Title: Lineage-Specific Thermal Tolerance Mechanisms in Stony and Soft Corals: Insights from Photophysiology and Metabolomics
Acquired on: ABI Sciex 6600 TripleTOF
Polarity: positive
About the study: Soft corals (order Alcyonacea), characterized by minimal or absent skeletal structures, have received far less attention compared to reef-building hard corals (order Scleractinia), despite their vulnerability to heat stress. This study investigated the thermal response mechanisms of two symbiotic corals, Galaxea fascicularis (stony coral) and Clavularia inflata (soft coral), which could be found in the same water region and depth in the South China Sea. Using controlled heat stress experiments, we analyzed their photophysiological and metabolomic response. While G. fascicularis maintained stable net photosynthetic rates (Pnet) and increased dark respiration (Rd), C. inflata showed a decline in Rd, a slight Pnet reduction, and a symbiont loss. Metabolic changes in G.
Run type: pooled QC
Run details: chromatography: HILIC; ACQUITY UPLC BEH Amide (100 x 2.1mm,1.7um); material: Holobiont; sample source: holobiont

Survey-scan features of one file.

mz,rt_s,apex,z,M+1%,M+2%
784.612,132,9.1e6,1,40,-
174.022,132,6.1e6,-,-,-
714.567,132,5.7e6,1,58,-
518.493,132,3.6e6,-,-,-
664.518,132,2.9e6,-,-,-
390.358,132,2.3e6,-,-,-
682.530,132,1.9e6,-,-,-
155.082,132,1.8e6,-,-,-
559.349,132,1.8e6,-,-,-
297.185,132,1.6e6,-,-,-
199.098,132,1.4e6,-,-,-
88.076,132,1.2e6,-,-,-
103.050,132,1.2e6,-,-,-
841.650,132,1.1e6,-,-,-
532.302,133,1.0e7,-,-,-
693.586,133,9.1e6,-,-,-
533.198,133,3.8e6,1,31,-
461.177,133,3.5e6,-,-,-
811.324,133,2.8e6,-,-,-
489.345,133,1.7e6,-,-,-
755.601,133,1.3e6,-,-,-
690.272,133,1.1e6,-,-,-
690.566,134,8.6e6,1,42,-
380.279,134,1.3e6,-,-,-
151.098,134,1.1e6,-,-,-
728.584,134,6.2e6,-,-,-
727.571,134,4.1e6,-,-,-
756.587,134,4.0e6,-,-,-
954.680,134,1.8e6,-,-,-
456.388,134,1.3e6,-,-,-
736.644,134,1.3e6,-,-,-
735.633,134,1.1e6,-,-,-
679.570,135,1.2e7,-,-,-
716.583,135,1.2e7,1,49,-
89.068,135,3.5e6,-,-,-
483.398,135,2.9e6,-,-,-
216.087,135,2.1e6,-,-,-
140.034,135,1.9e6,-,-,-
446.327,135,1.6e6,-,-,-
550.410,135,1.4e6,-,-,-
